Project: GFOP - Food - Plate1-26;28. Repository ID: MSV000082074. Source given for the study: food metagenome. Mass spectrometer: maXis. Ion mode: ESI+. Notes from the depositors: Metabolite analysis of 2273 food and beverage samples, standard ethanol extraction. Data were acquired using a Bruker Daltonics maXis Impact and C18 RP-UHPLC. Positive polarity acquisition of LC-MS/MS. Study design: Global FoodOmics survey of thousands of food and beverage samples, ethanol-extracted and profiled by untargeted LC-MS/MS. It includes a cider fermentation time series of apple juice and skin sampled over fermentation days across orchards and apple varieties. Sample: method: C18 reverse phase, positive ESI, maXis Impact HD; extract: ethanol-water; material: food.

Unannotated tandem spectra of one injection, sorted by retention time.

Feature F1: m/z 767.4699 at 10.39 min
mz	rel. int. %
170.9767	6
184.0698	5
195.0024	91
323.1981	5
325.2142	5
487.2168	6
489.2383	7
571.4730	4
573.4849	7
574.4995	5
593.4560	8
595.4691	5
597.4891	20
598.4912	7
627.5396	15
628.5418	7
765.4693	16
767.4618	100

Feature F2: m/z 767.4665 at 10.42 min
mz	rel. int. %
170.9794	6
195.0028	86
323.1943	5
325.2095	4
465.2409	4
467.2587	5
487.2177	7
489.2354	7
573.4892	9
574.4925	5
593.4568	5
595.4749	5
597.4894	13
598.4865	7
627.5386	9
628.5410	4
765.4625	12
767.4590	100

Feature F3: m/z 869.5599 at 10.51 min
mz	rel. int. %
270.9037	3
533.2554	26
534.2588	8
535.2635	2
592.2678	23
593.2753	55
594.2800	21
595.2837	3
597.4855	2
687.6265	2
765.4418	3
766.4478	2
849.3758	2
867.3876	10
869.5577	100

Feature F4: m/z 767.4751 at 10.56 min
mz	rel. int. %
170.9802	4
176.9922	3
195.0025	100
196.0066	7
467.2520	4
487.2177	3
489.2393	5
573.4880	19
574.4902	7
595.4705	6
596.4730	3
597.4900	13
598.4962	3
765.4614	4
767.4662	60

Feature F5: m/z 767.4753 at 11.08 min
mz	rel. int. %
195.0025	100
196.0070	4
325.2105	6
465.2345	6
467.2547	4
487.2182	4
489.2289	3
573.4904	18
574.4901	7
595.4698	8
596.4755	4
597.4918	6
765.4595	3
767.4649	73

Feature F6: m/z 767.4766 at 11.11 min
mz	rel. int. %
195.0021	100
196.0056	5
325.2097	4
489.2371	3
573.4879	18
574.4888	6
595.4714	10
596.4612	4
597.4885	5
598.4875	3

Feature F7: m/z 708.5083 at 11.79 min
mz	rel. int. %
148.9984	13
216.9201	6
226.9475	6
439.2013	13
495.2625	69
496.2620	23
551.3286	100
552.3302	31
559.4727	5
581.4590	14
607.3922	81
608.3967	40
609.3917	9
663.4523	87
664.4583	52
665.4453	7
686.4537	10
686.7805	8

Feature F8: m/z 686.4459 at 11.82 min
mz	rel. int. %
158.9632	4
226.9554	6
671.1161	6
671.4531	4
686.4454	100

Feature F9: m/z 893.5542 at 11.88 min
mz	rel. int. %
539.2413	100
540.2448	37
541.2487	10
583.2333	5
614.2456	4
615.2570	29
616.2621	11
617.2656	3
893.5531	48

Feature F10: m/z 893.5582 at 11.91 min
mz	rel. int. %
539.2413	100
540.2438	35
541.2488	5
583.2274	4
614.2485	3
615.2556	29
616.2571	11
893.5553	36

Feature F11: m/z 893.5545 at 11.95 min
mz	rel. int. %
539.2411	100
540.2442	36
541.2470	6
583.2319	4
614.2489	4
615.2563	27
616.2590	11
893.5538	41

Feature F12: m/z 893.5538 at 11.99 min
mz	rel. int. %
539.2417	100
540.2443	36
541.2459	6
583.2300	3
614.2477	4
615.2576	34
616.2606	11
893.5533	42

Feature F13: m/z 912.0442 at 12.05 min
mz	rel. int. %
533.2568	14
534.2576	7
539.2413	43
540.2466	20
541.2443	7
561.2103	7
592.2618	17
593.2799	27
594.2803	18
615.2517	26
616.2618	11
637.2490	5
871.5721	100
872.5685	67
873.5750	21
893.5506	65
894.5588	48
895.5599	16

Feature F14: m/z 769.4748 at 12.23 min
mz	rel. int. %
170.9807	6
195.0021	36
226.9485	8
325.2104	13
467.2522	12
468.2527	4
489.2360	16
490.2443	3
491.2456	4
767.4642	22
769.4760	100

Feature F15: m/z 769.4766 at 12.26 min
mz	rel. int. %
158.9638	4
170.9791	6
195.0020	28
216.9164	3
226.9473	6
325.2099	16
326.2090	3
467.2534	11
468.2661	2
487.2210	2
489.2360	20
490.2350	4
491.2536	2
573.4922	6
574.4962	2
767.4630	26
769.4734	100

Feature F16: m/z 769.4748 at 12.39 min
mz	rel. int. %
115.9633	1
132.9880	1
170.9788	8
195.0027	7
216.9226	1
226.9502	2
325.2102	10
326.2125	1
433.2067	1
467.2514	9
468.2583	3
489.2330	10
490.2400	4
573.4861	1
595.4641	1
766.4519	1
767.4659	7
769.4739	100

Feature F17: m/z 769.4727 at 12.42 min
mz	rel. int. %
158.9646	1
170.9795	6
195.0022	9
226.9550	1
325.2101	12
326.2105	2
467.2504	8
468.2622	1
489.2358	10
490.2431	2
491.2444	1
573.4976	2
767.4648	6
769.4744	100

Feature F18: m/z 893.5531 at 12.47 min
mz	rel. int. %
539.2420	100
540.2433	29
541.2491	7
583.2306	7
584.2347	3
614.2524	5
615.2604	56
616.2614	16
617.2628	5
769.4734	10
770.4672	5
893.5533	74

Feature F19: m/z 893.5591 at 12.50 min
mz	rel. int. %
539.2427	100
540.2465	32
541.2449	8
583.2252	5
615.2563	44
616.2595	24
617.2599	5
769.4727	8
893.5546	60

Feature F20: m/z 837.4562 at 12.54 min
mz	rel. int. %
148.9978	5
226.9530	5
325.2058	5
467.2594	5
709.6129	3
767.4628	5
768.4587	4
769.4733	100
770.4776	42
771.4914	12
835.6216	7

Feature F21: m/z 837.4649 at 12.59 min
mz	rel. int. %
148.9971	7
325.2139	4
467.2503	3
489.2343	4
709.6016	5
767.4578	4
769.4749	100
770.4780	44
771.4797	13
835.6292	4

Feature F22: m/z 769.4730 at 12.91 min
mz	rel. int. %
170.9789	5
195.0025	6
226.9526	2
325.2083	13
326.2148	4
433.2081	1
467.2524	10
468.2482	1
489.2391	10
490.2368	4
491.2513	1
573.4908	1
595.4850	1
767.4679	4
769.4754	100

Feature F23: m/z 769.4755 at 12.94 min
mz	rel. int. %
158.9633	1
170.9794	3
195.0032	8
226.9513	3
325.2114	12
326.2153	3
327.2249	1
433.2116	2
467.2564	10
468.2615	3
489.2368	12
490.2383	4
573.4882	2
767.4711	5
769.4743	100

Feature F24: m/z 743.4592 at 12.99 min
mz	rel. int. %
123.1165	3
148.9974	76
149.9980	4
170.9805	6
301.2112	10
443.2588	3
465.2383	14
466.2433	4
467.2517	14
468.2557	5
487.2180	7
599.5035	37
600.5077	9
621.4847	56
622.4846	13
639.4970	4
741.4441	4
743.4582	100

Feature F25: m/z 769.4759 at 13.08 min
mz	rel. int. %
170.9803	3
176.9908	2
195.0022	58
196.0042	5
216.9236	2
226.9513	2
325.2127	10
326.2173	2
467.2527	8
468.2581	2
489.2341	10
490.2422	3
573.4880	8
574.4904	6
595.4773	5
596.4753	2
767.4799	19
769.4749	100

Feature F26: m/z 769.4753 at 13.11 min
mz	rel. int. %
170.9752	4
195.0022	100
226.9498	13
325.2069	6
362.9221	4
467.2539	6
489.2310	11
573.4889	21
574.4906	6
595.4688	9
596.4731	4
767.4786	27
769.4754	85
